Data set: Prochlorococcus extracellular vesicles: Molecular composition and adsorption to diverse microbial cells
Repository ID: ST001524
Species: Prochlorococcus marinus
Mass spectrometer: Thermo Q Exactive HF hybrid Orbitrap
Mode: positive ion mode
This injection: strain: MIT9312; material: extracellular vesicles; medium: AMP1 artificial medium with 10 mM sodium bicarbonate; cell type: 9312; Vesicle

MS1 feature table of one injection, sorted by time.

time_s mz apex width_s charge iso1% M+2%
135 198.185 1.8e5 13 - - -
135 245.201 1.2e5 392 - - -
135 234.134 9.7e4 7 - - -
135 293.136 9.1e4 22 - - -
135 115.076 8.8e4 22 - - -
135 213.147 7.9e4 8 - - -
136 216.196 6.6e5 6 1 12 -
136 99.092 3.4e5 6 - - -
136 344.316 3.4e5 7 - - -
136 140.068 2.2e5 49 - - -
136 156.042 2.1e5 63 - - -
136 253.141 1.9e5 11 - - -
136 113.108 1.2e5 70 - - -
136 341.194 7.9e4 13 - - -
136 516.301 7.6e4 6 - - -
136 232.154 7.1e4 9 - - -
136 329.194 6.8e4 8 - - -
136 244.002 6.5e4 5 - - -
136 259.151 6.3e4 6 - - -
136 295.131 5.8e4 7 - - -
137 304.285 1.7e5 10 - - -
137 193.002 1.6e5 46 - - -
137 271.152 1.4e5 14 - - -
137 209.013 1.3e5 45 - - -
137 206.025 1.3e5 36 - - -
137 385.342 9.7e4 8 - - -
137 237.110 8.3e4 16 - - -
137 153.138 8.3e4 41 - - -
137 181.014 7.2e4 32 - - -
137 610.184 5.9e4 17 - - -
137 817.511 5.7e4 19 - - -
137 243.134 5.4e4 7 - - -
138 156.138 3.9e5 8 - - -
138 226.180 3.5e5 13 1 16 -
138 283.152 1.8e5 12 - - -
138 165.031 1.6e5 5 - - -
138 209.138 1.1e5 6 - - -
138 214.984 1.0e5 38 - - -
138 201.073 1.0e5 5 - - -
138 206.058 1.0e5 5 - - -
138 147.959 9.2e4 25 - - -
138 208.133 9.0e4 35 - - -
138 330.300 7.4e4 6 - - -
138 194.997 6.5e4 32 - - -
139 274.165 6.4e5 8 1 15 -
139 313.996 5.1e5 327 - - -
139 168.946 3.6e5 25 - - -
139 215.125 2.6e5 8 - - -
139 274.910 2.0e5 22 - - -
139 244.191 1.9e5 8 - - -
139 472.275 1.6e5 8 - - -
139 250.892 1.4e5 26 - - -
139 564.359 1.4e5 6 - - -
139 266.173 1.3e5 8 - - -
139 402.233 1.2e5 6 - - -
139 184.920 9.8e4 26 - - -
139 290.884 8.8e4 25 - - -
139 146.925 8.6e4 31 - - -
139 340.882 7.4e4 20 - - -
139 122.097 7.3e4 82 - - -
139 193.108 6.4e4 29 - - -
139 163.075 5.2e4 16 - - -
139 351.952 5.0e4 23 - - -
139 236.128 4.7e4 8 - - -
139 259.115 4.6e4 5 - - -
139 123.055 4.5e4 7 - - -
139 164.082 4.4e4 22 - - -
140 234.918 3.8e5 22 - - -
140 272.970 3.0e5 328 - - -
140 520.333 2.9e5 7 1 24 -
140 417.154 2.0e5 7 - - -
140 441.332 1.7e5 8 1 34 -
140 256.059 1.0e5 75 - - -
140 481.262 1.0e5 7 - - -
140 193.143 9.7e4 6 - - -
140 167.107 9.4e4 27 - - -
140 190.032 9.4e4 5 - - -
140 319.895 8.8e4 24 - - -
140 309.253 8.2e4 6 - - -
140 439.137 7.5e4 4 - - -
140 166.975 6.5e4 25 - - -
140 208.939 6.4e4 16 - - -
140 205.079 5.8e4 6 - - -
140 184.170 5.1e4 11 - - -
140 252.025 4.4e4 19 - - -
141 476.307 6.1e5 7 1 28 -
141 434.181 2.1e5 7 - - -
141 358.207 1.4e5 6 - - -
141 367.094 5.8e4 20 - - -
141 128.071 4.9e4 21 - - -
141 428.249 2.0e5 7 - - -
141 191.031 1.6e5 5 - - -
141 165.112 1.4e5 8 - - -
141 497.236 1.1e5 6 - - -
141 225.110 7.2e4 18 - - -
141 478.207 7.0e4 6 - - -
141 245.136 6.6e4 6 - - -
141 248.149 6.5e4 4 - - -
142 172.133 5.4e5 7 - - -
142 190.144 3.0e5 7 - - -
